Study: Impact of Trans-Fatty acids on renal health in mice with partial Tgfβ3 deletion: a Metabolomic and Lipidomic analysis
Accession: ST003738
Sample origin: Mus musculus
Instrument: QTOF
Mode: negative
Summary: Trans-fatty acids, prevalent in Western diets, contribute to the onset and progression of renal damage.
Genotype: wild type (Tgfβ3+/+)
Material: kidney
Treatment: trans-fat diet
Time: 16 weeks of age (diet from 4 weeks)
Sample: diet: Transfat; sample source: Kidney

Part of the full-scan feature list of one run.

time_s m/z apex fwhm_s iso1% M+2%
1534 94.919 1.4e3 58 - -
1534 128.933 1.4e3 619 - -
1534 666.838 1.2e3 506 - -
1534 1004.958 1.0e3 546 - -
1534 233.931 9.8e2 7 - -
1534 780.823 8.9e2 28 - -
1535 275.905 1.4e3 210 - -
1535 646.971 9.9e2 258 - -
1535 290.936 9.7e2 71 - -
1535 660.967 9.1e2 85 - -
1536 514.893 2.0e3 463 - -
1536 462.973 1.5e3 197 - -
1536 660.823 1.1e3 420 - -
1536 290.986 8.9e2 6 - -
1537 170.871 1.0e3 39 - -
1537 926.949 9.9e2 195 - -
1538 88.970 3.7e3 673 - -
1538 99.945 1.4e3 79 - -
1539 180.905 1.6e3 12 - -
1540 219.951 9.8e2 12 - -
1540 322.893 9.2e2 5 - -
1541 582.880 1.9e3 479 - -
1541 1047.937 1.2e3 852 - -
1541 644.851 1.2e3 610 - -
1541 460.984 1.2e3 234 - -
1541 152.902 1.0e3 58 - -
1541 228.964 9.6e2 100 - -
1542 139.892 1.2e3 278 - -
1542 199.900 9.5e2 13 - -
1542 739.951 9.0e2 9 - -
1543 393.172 1.8e3 686 - -
1543 138.907 1.1e3 182 - -
1543 308.981 1.0e3 11 - -
1544 704.975 1.0e3 276 - -
1544 410.987 8.9e2 40 - -
1544 95.953 8.8e2 22 - -
1545 327.185 9.3e2 10 - -
1546 458.000 1.1e3 14 - -
1547 254.931 1.1e3 21 - -
1547 374.985 1.1e3 60 - -
1548 123.878 8.9e2 8 - -
1549 343.983 8.7e2 17 - -
1550 373.954 1.1e3 18 - -
1550 324.887 9.6e2 9 - -
1552 411.881 1.0e3 9 - -
1553 146.960 2.1e3 24 - -
1553 163.978 1.0e3 5 - -
1553 213.915 8.9e2 35 - -
1554 200.941 1.1e3 227 - -
1554 752.961 8.9e2 19 - -
1555 227.967 1.0e3 13 - -
1555 222.950 9.4e2 39 - -
1555 219.951 8.8e2 7 - -
1556 446.905 2.5e3 462 - -
1556 165.979 1.0e3 176 - -
1556 356.923 9.2e2 32 - -
1556 942.942 8.7e2 111 - -
1556 297.047 8.7e2 11 - -
1557 473.285 1.3e3 190 - -
1557 412.980 1.1e3 12 - -
1557 322.888 1.1e3 16 - -
1557 526.976 1.1e3 104 - -
1558 180.900 1.8e3 24 - -
1558 598.852 1.1e3 205 - -
1558 143.936 1.1e3 38 - -
1558 656.964 1.0e3 140 - -
1558 1112.920 9.0e2 41 - -
1558 1006.943 8.9e2 32 - -
1558 810.946 8.8e2 11 - -
1559 126.881 3.0e3 486 - -
1559 439.889 1.3e3 407 - -
1559 906.948 9.6e2 336 - -
1559 802.958 8.8e2 70 - -
1560 118.980 1.2e3 10 - -
1560 105.014 1.1e3 7 - -
1560 240.061 8.7e2 18 - -
1561 404.979 1.2e3 107 - -
1561 151.896 9.7e2 48 - -
1563 924.939 1.4e3 557 - -
1563 322.893 1.0e3 12 - -
1563 303.912 9.5e2 59 - -
1564 341.109 1.7e3 827 - -
1564 337.205 1.2e3 581 - -
1564 217.953 9.2e2 28 - -
1564 186.981 8.7e2 22 - -
1565 180.914 1.3e3 24 - -
1565 129.867 1.3e3 438 - -
1565 188.948 1.2e3 11 - -
1565 596.975 9.6e2 72 - -
1566 178.977 1.1e3 18 - -
1567 610.973 1.3e3 271 - -
1567 104.958 1.0e3 33 - -
1567 976.945 8.7e2 200 - -
1568 458.001 1.1e3 48 - -
1568 123.005 8.9e2 19 - -
1568 398.891 8.8e2 11 - -
1570 294.985 1.3e3 23 - -
1570 147.940 8.7e2 21 - -
1571 1140.933 1.1e3 477 - -
1572 254.931 1.1e3 26 - -
1572 789.946 8.8e2 21 - -
1573 188.945 1.2e3 74 - -
1573 371.901 1.1e3 114 - -
1574 224.997 1.2e3 42 - -
1574 488.829 9.0e2 37 - -
1575 660.967 9.5e2 21 - -
1576 322.890 1.1e3 6 - -
1576 291.885 9.0e2 7 - -
1577 896.953 1.2e3 648 - -
1577 147.011 9.1e2 27 - -
1577 411.881 8.8e2 8 - -
1578 134.961 9.2e2 9 - -
1578 308.978 9.0e2 6 - -
1579 137.900 1.1e3 116 - -
1579 96.939 9.0e2 18 - -
1580 778.955 1.1e3 160 - -
1580 236.929 1.0e3 59 - -
1581 950.945 1.9e3 754 - -
1581 640.966 1.1e3 163 - -
1581 507.874 1.0e3 19 - -
1581 134.988 9.5e2 41 - -
1581 272.959 9.0e2 17 - -
1581 228.964 9.0e2 27 - -
1582 307.856 2.7e3 687 - -
1582 99.945 1.3e3 18 - -
1582 842.949 1.1e3 717 - -
1582 330.898 1.1e3 20 - -
1582 217.953 9.3e2 25 - -
1583 160.976 2.6e3 135 - -
1583 874.943 1.5e3 457 - -
1585 324.884 1.1e3 11 - -
1586 199.900 8.9e2 23 - -
1587 90.905 1.7e3 259 - -
1587 308.909 9.7e2 94 - -
1588 118.980 1.2e3 10 - -
1588 412.978 1.1e3 55 - -
1591 94.981 1.1e3 22 - -
1591 139.006 9.0e2 28 - -
1592 104.959 8.9e2 17 - -
1594 180.915 1.4e3 38 - -
1594 118.980 1.0e3 14 - -
1594 524.849 1.0e3 215 - -
1595 203.941 1.3e3 111 - -
1596 180.900 1.9e3 39 - -
1597 86.954 1.3e3 649 - -
1597 94.920 1.2e3 28 - -
1598 174.997 1.4e3 206 - -
1598 327.184 9.0e2 17 - -
1599 254.931 1.1e3 33 - -
1599 299.934 1.0e3 15 - -
1599 123.878 9.3e2 14 - -
1600 324.887 9.7e2 21 - -
1601 330.898 1.0e3 13 - -
1601 660.966 9.3e2 21 - -
1602 176.952 2.4e3 499 - -
1602 560.977 1.2e3 377 - -
1602 1002.944 9.0e2 38 - -
1602 375.843 8.8e2 31 - -
1603 202.941 2.2e3 308 - -
1604 495.972 1.1e3 177 - -
1604 1046.943 9.8e2 226 - -
1605 728.958 1.0e3 320 - -
1605 92.902 8.8e2 8 - -
1606 186.934 2.1e3 715 - -
1606 290.935 9.2e2 13 - -
1606 199.899 9.1e2 27 - -
1606 178.992 8.8e2 42 - -
1607 256.894 1.2e3 168 - -
1607 129.937 1.2e3 479 - -
1607 954.961 1.2e3 604 - -
1607 114.949 1.2e3 50 - -
1607 224.998 1.1e3 24 - -
1607 397.227 8.8e2 43 - -
1609 792.953 1.4e3 481 - -
1610 981.939 1.0e3 334 - -
1610 140.995 9.2e2 20 - -
1610 372.974 9.0e2 57 - -
1610 604.981 9.0e2 172 - -
1610 706.960 8.9e2 34 - -
1610 340.204 8.8e2 49 - -
1611 692.957 1.9e3 382 - -
1611 178.952 1.5e3 125 - -
1611 473.285 1.3e3 92 - -
1611 147.940 1.2e3 50 - -
1611 596.975 1.1e3 43 - -
1611 324.990 8.9e2 23 - -
1613 426.970 1.8e3 292 - -
1613 138.907 1.1e3 75 - -
1614 318.980 1.3e3 372 - -
1615 1054.954 1.1e3 466 - -
1616 268.983 1.7e3 496 - -
1616 86.977 1.6e3 124 - -
1616 235.999 1.3e3 508 - -
1616 1024.945 1.0e3 18 - -
1617 160.989 2.6e3 56 - -
1617 270.979 1.2e3 41 - -
1617 95.952 9.3e2 16 - -
1617 134.988 8.8e2 30 - -
1618 846.956 1.3e3 646 - -
1618 165.938 1.0e3 15 - -
